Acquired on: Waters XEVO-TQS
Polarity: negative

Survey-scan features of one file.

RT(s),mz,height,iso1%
755,154.410,6.5e5,-
755,175.093,5.2e5,-
755,134.326,5.2e5,-
755,79.128,4.5e5,-
755,180.879,4.4e5,-
755,132.863,4.3e5,-
755,136.920,4.0e5,-
755,174.827,3.8e5,-
755,174.361,3.1e5,-
755,137.984,2.9e5,-
757,146.629,5.4e5,-
757,183.672,5.0e5,-
757,208.943,4.5e5,-
759,180.546,5.1e5,-
759,61.638,2.4e5,-
761,190.854,1.5e6,-
761,132.597,8.4e5,-
761,112.912,6.9e5,-
761,174.561,6.1e5,-
761,128.607,6.1e5,-
761,208.610,6.1e5,-
761,146.962,5.7e5,-
761,155.142,3.5e5,-
763,146.696,7.1e5,-
763,183.605,6.7e5,-
763,318.341,3.5e5,-
763,132.996,3.0e5,-
765,248.845,1.0e6,-
767,96.818,1.3e6,-
767,128.740,4.6e5,-
767,78.530,3.3e5,-
767,96.885,3.2e5,-
767,128.407,2.8e5,-
769,134.792,1.1e6,-
769,78.995,6.4e5,-
769,248.712,5.6e5,-
771,78.862,1.4e6,-
771,190.788,7.8e5,-
771,128.806,6.2e5,-
771,136.853,5.7e5,-
